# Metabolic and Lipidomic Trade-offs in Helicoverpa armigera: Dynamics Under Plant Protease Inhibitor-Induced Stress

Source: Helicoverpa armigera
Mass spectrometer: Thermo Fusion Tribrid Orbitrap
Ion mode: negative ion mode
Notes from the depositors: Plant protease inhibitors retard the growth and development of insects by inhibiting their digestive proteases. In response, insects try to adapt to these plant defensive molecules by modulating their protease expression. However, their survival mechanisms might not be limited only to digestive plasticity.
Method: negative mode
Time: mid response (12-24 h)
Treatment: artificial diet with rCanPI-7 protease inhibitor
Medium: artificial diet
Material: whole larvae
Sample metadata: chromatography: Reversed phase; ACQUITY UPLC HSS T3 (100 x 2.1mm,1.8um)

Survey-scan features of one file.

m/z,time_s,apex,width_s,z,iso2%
639.5220,749,3.0e4,11,-,-
395.3899,749,2.8e4,11,-,-
626.5291,749,2.0e4,16,-,-
696.5798,749,1.6e4,23,1,-
629.4926,749,1.1e4,9,-,-
704.5623,749,1.1e4,11,-,-
310.1744,749,1.0e4,11,-,-
741.5931,749,1.0e4,13,-,-
1005.5771,751,1.4e4,20,-,-
882.5867,751,1.3e4,20,-,-
1026.5265,753,4.8e4,14,1,-
815.6020,753,4.5e4,18,-,-
665.5378,753,4.2e4,14,-,-
467.4477,753,3.7e4,12,-,-
866.5528,753,3.7e4,12,1,-
754.6154,753,2.3e4,14,-,-
655.5092,753,2.2e4,11,-,-
1094.5134,753,2.1e4,16,-,-
980.5859,753,1.8e4,18,1,-
934.5387,753,1.8e4,18,-,-
840.6131,753,1.8e4,14,-,-
1163.7480,753,1.1e4,34,-,-
927.5986,753,1.1e4,13,-,-
912.5974,755,6.8e4,16,1,16
889.6272,755,4.9e4,16,1,-
610.5783,755,4.0e4,16,-,-
948.5182,755,1.9e4,36,1,-
1162.5018,755,1.1e4,11,-,-
792.6338,756,6.7e4,18,1,-
814.5517,756,3.6e4,16,1,-
957.6138,756,1.2e4,25,-,-
748.5728,758,5.8e4,16,-,-
724.5724,758,5.6e4,18,1,-
700.6116,758,5.2e4,14,1,-
840.5745,758,5.1e4,16,-,-
846.6671,758,4.6e4,11,1,-
1096.5288,758,1.7e4,41,-,-
827.5900,758,1.6e4,14,-,-
1029.5454,758,1.5e4,38,-,-
908.5628,758,1.5e4,16,1,-
882.5392,758,1.4e4,30,-,-
960.5542,760,6.5e4,36,1,-
670.5560,760,6.1e4,14,1,-
634.5788,760,2.7e4,12,-,-
622.5782,760,1.8e4,12,-,-
658.5560,762,4.7e4,16,1,25
857.6115,762,4.4e4,16,-,-
976.7386,762,3.0e4,16,1,-
736.5725,762,2.7e4,18,-,-
1190.7698,762,1.1e4,41,-,-
724.5310,762,1.0e4,11,-,-
710.5958,762,9.6e3,20,-,-
650.5739,764,7.1e4,16,1,-
901.6264,764,4.9e4,20,1,-
780.5929,764,4.6e4,18,1,-
801.5216,764,1.5e4,20,-,-
1097.5318,764,9.6e3,36,-,-
832.5719,765,3.9e4,14,1,-
1002.7543,765,2.6e4,13,-,-
866.5903,765,2.6e4,13,1,-
969.6148,765,1.8e4,20,-,-
208.1517,765,1.2e4,20,-,-
874.5806,767,7.4e4,20,1,12
744.5930,767,3.8e4,16,-,-
1028.5416,767,3.1e4,45,-,-
706.5619,767,3.0e4,16,1,-
955.7254,767,1.3e4,16,1,-
1007.7339,767,1.0e4,9,-,-
1010.5551,767,9.7e3,16,-,-
950.5260,767,9.4e3,30,-,-
592.5671,767,9.4e3,7,-,-
527.4478,769,7.2e4,11,1,-
768.5926,769,6.9e4,14,1,-
1104.5580,769,6.5e4,34,1,20
890.5691,769,6.4e4,14,1,-
913.6270,769,6.2e4,16,1,-
884.6019,769,3.9e4,20,1,-
958.5554,769,3.2e4,16,1,-
832.6560,769,3.1e4,13,-,-
1026.5445,769,2.7e4,34,-,-
981.6149,769,2.5e4,20,1,-
952.5874,769,1.5e4,29,-,-
806.6372,771,6.4e4,11,1,-
1172.5456,771,3.2e4,40,1,-
942.5675,771,2.3e4,23,-,-
708.5776,771,2.0e4,14,1,-
1094.5312,771,1.7e4,11,1,-
610.5619,771,1.7e4,52,-,-
836.5791,771,1.2e4,14,-,-
666.6059,771,9.9e3,7,-,-
737.5953,771,9.8e3,13,-,-
796.6019,771,9.3e3,16,-,-
1007.5917,772,6.2e4,23,1,-
630.5611,772,6.1e4,13,1,32
793.6011,772,5.5e4,22,1,29
861.5881,772,3.8e4,20,1,32
660.5718,772,3.4e4,14,1,-
1075.5792,772,3.1e4,29,1,-
738.5870,772,2.1e4,14,1,-
817.5791,772,2.0e4,13,1,-
929.5760,772,1.9e4,31,-,-
786.6025,772,1.5e4,18,-,-
624.5934,772,1.2e4,22,-,-
1065.5501,772,1.1e4,27,-,-
997.5634,772,1.0e4,22,-,-
729.6360,772,1.0e4,9,-,-
815.6297,774,8.4e4,20,1,-
672.5716,774,7.8e4,20,1,28
716.5978,774,4.6e4,22,1,-
694.6003,774,4.1e4,14,1,-
770.6084,774,4.0e4,16,1,-
818.6192,774,2.9e4,23,-,-
952.6278,774,2.5e4,20,1,-
680.6197,774,2.2e4,16,-,-
824.6188,774,1.4e4,22,-,-
874.6263,774,1.3e4,9,-,-
883.6169,774,1.2e4,22,-,-
714.6272,776,4.5e4,13,1,-
636.5943,776,2.5e4,14,-,-
743.6063,776,2.5e4,23,1,-
641.5373,778,7.0e4,13,1,9
952.7384,778,2.3e4,14,1,-
642.5603,778,1.4e4,22,-,-
949.7285,780,2.5e4,36,-,-
724.6113,780,2.5e4,25,1,-
795.6178,780,1.8e4,23,1,-
473.2832,780,1.7e4,95,-,-
812.6177,780,1.6e4,13,-,-
1020.6156,780,9.6e3,23,-,-
835.6551,782,7.9e4,18,1,16
931.7255,782,4.9e4,13,1,-
978.7537,782,4.5e4,16,1,-
848.5959,782,3.6e4,22,1,-
631.5085,782,3.6e4,11,1,34
423.4212,782,2.3e4,9,-,-
916.5837,782,2.0e4,27,1,105
962.5681,782,1.8e4,18,1,-
903.6429,782,1.7e4,18,1,-
527.3383,782,9.9e3,54,-,-
826.5951,783,8.6e4,14,1,-
1062.5863,783,5.1e4,23,1,18
850.5948,783,4.4e4,16,1,-
1004.7698,783,3.7e4,16,1,24
894.5822,783,3.6e4,16,1,-
1143.5667,783,1.8e4,25,1,-
984.5704,783,1.6e4,25,1,94
1030.5558,783,1.4e4,16,-,-
1052.5577,783,1.3e4,22,1,87
947.7122,783,1.3e4,20,-,-
994.5989,785,8.7e4,23,1,21
754.6576,785,5.4e4,14,1,-
443.2480,785,1.6e4,11,-,-
1198.5605,785,1.4e4,24,1,-
929.6203,785,1.0e4,16,-,-
1098.5423,785,9.3e3,13,-,-
921.6960,785,9.3e3,11,-,-
873.6290,787,7.5e4,31,1,16
708.6156,787,6.1e4,14,1,-
800.6188,787,6.0e4,13,-,-
711.6346,787,5.6e4,25,1,-
752.6027,787,4.4e4,14,1,-
941.6166,787,3.3e4,33,1,-
686.5870,787,1.6e4,13,-,-
740.6420,789,7.9e4,13,1,-
696.6156,789,7.7e4,14,1,-
784.6245,789,5.1e4,11,1,-
1130.5738,789,3.6e4,24,1,-
644.5762,789,2.8e4,13,1,30
701.6056,789,2.3e4,24,-,-
718.6131,789,2.0e4,13,-,-
771.5936,789,1.9e4,9,-,-
638.6092,789,1.6e4,11,-,-
1077.5924,789,1.3e4,24,-,-
868.6059,789,1.2e4,11,-,-
1119.6057,789,1.1e4,20,-,-
744.6287,789,1.0e4,25,-,-
1164.5164,789,9.4e3,52,-,-
948.7154,789,9.3e3,20,-,-
915.6425,791,7.4e4,16,1,-
1009.6063,791,2.3e4,18,1,-
1051.6176,791,2.0e4,13,-,-
730.6128,791,1.7e4,11,-,-
852.6109,791,1.5e4,13,-,-
699.5896,791,1.0e4,26,-,-
808.6251,791,9.9e3,11,-,-
698.5860,791,9.9e3,15,-,-
1187.5930,791,9.7e3,20,-,-
656.5752,792,4.9e4,11,1,41
983.6300,792,3.3e4,18,1,-
837.6264,792,1.3e4,15,-,-
780.5817,792,1.2e4,9,-,-
785.6094,792,1.2e4,9,-,-
734.5929,792,1.2e4,11,-,-
739.6104,792,1.1e4,7,-,-
826.6338,794,6.4e4,13,1,13
820.6077,794,2.2e4,16,-,-
765.6257,794,1.8e4,13,1,-
982.5969,794,1.5e4,22,-,-
894.6205,794,1.2e4,11,-,-
859.6534,794,1.0e4,15,-,-
768.6730,796,2.9e4,13,1,-
953.6189,796,2.2e4,18,1,-
935.7564,798,9.3e4,15,1,22
698.6322,798,3.3e4,22,1,-
700.6024,798,2.7e4,20,-,-
923.7124,798,2.4e4,15,1,-
950.7312,798,2.4e4,20,1,-
909.7405,798,1.2e4,11,-,-
954.7530,798,1.0e4,15,-,-
980.7692,800,5.8e4,15,1,-
712.6475,800,5.5e4,18,1,-
658.5919,800,4.7e4,13,1,-
738.6624,800,4.1e4,13,1,-
742.6578,800,3.6e4,11,-,-
914.6101,800,2.7e4,24,1,-
378.9184,800,1.7e4,82,-,-
1021.6065,800,1.3e4,18,-,-
702.6182,800,1.3e4,20,-,-
1048.7561,800,1.1e4,18,1,-
988.7729,800,9.9e3,9,-,-
680.6203,802,5.0e4,15,1,-
1006.7848,802,4.1e4,14,1,-
898.6348,802,2.0e4,20,-,-
821.6126,802,1.1e4,31,-,-
309.1708,803,4.8e4,116,-,-
659.5393,803,3.5e4,11,1,40
669.5683,803,3.4e4,9,1,-
236.1054,803,2.1e4,131,-,-
1033.6060,803,1.1e4,18,-,-
965.6193,805,2.0e4,20,1,-
310.9310,805,1.1e4,83,-,-
849.6707,807,6.7e4,18,1,21
783.6301,807,5.4e4,12,1,-
897.6319,807,4.4e4,22,-,-
842.6285,807,3.9e4,56,-,-
782.6887,807,2.5e4,14,1,-
917.6581,807,1.8e4,18,1,-
739.6410,807,1.6e4,7,-,-
325.1844,807,1.5e4,97,-,-
985.6446,807,1.2e4,14,-,-
851.6178,807,9.7e3,12,-,-
514.8934,809,1.6e4,70,-,-
329.2334,809,1.1e4,117,-,-
496.9492,809,1.0e4,55,-,-
682.6362,810,3.0e4,14,1,-
910.6159,810,1.1e4,36,1,-
310.1741,810,9.4e3,71,-,-
819.6604,812,5.5e4,16,1,16
756.6731,812,3.9e4,12,1,14
724.6467,812,2.6e4,23,1,-
872.6400,812,2.4e4,20,-,-
523.0893,812,2.3e4,78,-,-
522.9147,812,1.9e4,63,-,-
405.2031,812,1.5e4,64,-,-
446.9060,812,1.5e4,74,-,-
746.6443,812,1.1e4,12,-,-
428.9617,812,1.0e4,57,-,-
555.4787,812,1.0e4,9,-,-
873.6712,812,1.0e4,18,1,-
694.6361,814,6.6e4,11,1,-
455.1020,814,5.0e4,85,1,-
341.1090,814,4.3e4,96,1,-
860.8477,814,3.8e4,36,-,-
341.1457,814,1.7e4,106,-,-
377.0857,814,1.7e4,70,-,-
491.3596,814,1.7e4,90,-,-
861.6705,814,1.5e4,12,1,-
752.6781,814,1.3e4,11,1,-
332.9219,814,1.2e4,69,-,-
594.8430,814,1.0e4,61,-,-
523.5098,816,3.5e4,11,1,-
982.7841,816,2.1e4,16,1,-
726.6630,816,2.0e4,16,1,-
928.8353,816,2.0e4,36,-,-
767.6411,816,1.8e4,12,-,-
785.6454,816,1.7e4,14,-,-
672.8595,816,1.6e4,34,-,-
840.7901,816,1.4e4,44,-,-
828.6497,816,1.2e4,12,-,-
714.8442,818,8.1e4,34,-,-
377.2729,818,3.9e4,106,-,-
850.8188,818,3.2e4,23,-,-
638.8247,818,2.8e4,21,-,-
379.2686,818,2.7e4,80,-,-
784.8287,818,1.9e4,21,-,-
918.8065,818,1.9e4,32,-,-
774.8000,818,1.5e4,18,-,-
558.8114,818,1.3e4,50,-,-
842.7873,818,1.1e4,16,-,-
964.7897,818,1.1e4,28,-,-
852.8161,818,1.1e4,21,-,-
792.8606,819,6.1e4,36,1,-
782.8318,819,5.5e4,36,-,-
521.9137,819,4.0e4,68,-,-
704.8154,819,3.2e4,35,-,-
818.6284,819,2.4e4,23,-,-
772.8029,819,2.2e4,23,-,-
706.8122,819,2.2e4,23,-,-
604.8719,819,2.1e4,63,-,-
560.8082,819,1.1e4,40,-,-
582.8812,819,1.1e4,66,-,-
986.7942,819,1.1e4,21,-,-
497.1383,819,9.7e3,55,-,-
908.7772,819,9.3e3,33,-,-
568.8403,821,5.2e4,61,-,-
1008.8002,821,3.9e4,14,1,-
589.9014,821,3.7e4,66,-,-
469.9129,821,3.2e4,65,-,-
716.8407,821,2.6e4,23,-,-
536.8845,821,2.3e4,70,-,-
605.8881,821,1.9e4,55,-,-
770.6887,821,1.8e4,7,1,-
459.8843,821,1.8e4,55,-,-
526.8556,821,1.1e4,65,-,-
696.6519,823,4.9e4,11,1,-
1064.6013,823,2.8e4,22,-,-
740.6786,823,2.2e4,17,-,-
967.6346,823,2.2e4,21,1,-
766.6938,823,1.8e4,14,1,-
741.6816,823,1.7e4,7,-,-
311.1688,823,1.6e4,97,-,-
527.8717,823,1.4e4,54,-,-
1035.6217,823,1.2e4,22,-,-
740.8471,823,1.1e4,40,-,-
835.6275,825,3.5e4,21,-,-
1133.5914,825,1.1e4,19,-,-
362.1667,825,9.7e3,70,-,-
899.6474,826,4.5e4,22,1,-
285.2072,826,1.5e4,124,-,-
986.5854,826,1.0e4,23,1,-
928.6263,828,8.7e4,22,1,16
996.6136,828,3.7e4,22,1,-
708.6515,828,2.1e4,12,1,-
903.6147,828,1.1e4,23,-,-
755.6774,830,1.3e4,12,-,-
1132.5883,832,2.0e4,22,-,-
850.6104,832,1.2e4,24,-,-
289.1294,832,9.3e3,85,-,-
794.6224,833,5.4e4,10,1,19
710.6673,833,1.8e4,12,1,-
1065.6045,833,1.7e4,24,-,-
725.8763,833,1.5e4,66,-,-
296.2314,833,1.4e4,169,-,-
636.8278,835,4.4e4,63,-,-
648.8531,835,3.4e4,63,1,-
784.7043,835,2.1e4,10,1,-
511.8848,835,1.8e4,57,-,-
752.6778,835,1.4e4,10,1,-
912.6698,835,1.4e4,19,1,-
754.6938,835,1.4e4,12,1,-
253.1446,835,1.3e4,96,-,-
1010.8144,835,1.2e4,14,1,-
315.2542,835,1.2e4,131,-,-
628.7959,835,1.1e4,17,-,-
662.8308,835,1.1e4,42,-,-
663.8470,835,9.7e3,57,-,-
580.8657,837,5.0e4,63,-,-
722.6673,837,2.9e4,10,1,-
720.5857,837,2.2e4,7,1,-
912.6313,837,2.1e4,23,1,-
409.3113,837,1.6e4,85,-,-
673.8760,837,1.3e4,40,-,-
980.6189,837,1.3e4,25,1,-
507.8759,837,1.2e4,66,-,-
844.6440,838,7.7e4,25,1,20
299.9191,838,2.1e4,84,-,-
268.9831,838,1.1e4,107,-,-
1090.6165,840,1.4e4,20,1,-
312.9729,840,1.1e4,94,-,-
833.6761,842,4.5e4,19,-,-
954.6418,842,4.4e4,24,1,20
371.9010,842,1.2e4,80,-,-
1158.6035,842,9.9e3,22,-,-
453.9263,844,5.3e4,65,1,-
1022.6291,844,2.4e4,24,-,-
386.9396,844,1.7e4,67,-,-
318.9520,845,1.4e4,73,-,-
834.6792,847,2.6e4,19,1,-
724.6830,847,2.2e4,12,1,-
768.7093,847,1.7e4,13,1,-
257.1759,847,1.1e4,121,-,-
249.9639,848,1.6e4,69,-,-
391.8967,848,1.5e4,54,-,-
901.6625,848,1.5e4,23,1,-
736.6825,848,1.3e4,10,1,-
439.8885,848,1.3e4,80,-,-
1023.6321,848,1.2e4,27,-,-
354.8489,848,9.7e3,52,-,-
468.8968,850,2.8e4,72,-,-
490.8239,850,1.6e4,50,-,-
783.7085,850,1.5e4,10,-,-
323.9092,850,1.4e4,55,-,-
230.8999,850,1.3e4,52,-,-
288.8585,850,1.2e4,10,-,-
286.8615,850,1.1e4,55,-,-
591.0769,850,1.0e4,66,-,-
512.8782,851,6.4e4,65,1,-
500.8527,851,6.3e4,52,-,-
434.8622,851,4.0e4,48,-,-
240.9287,851,3.3e4,62,-,-
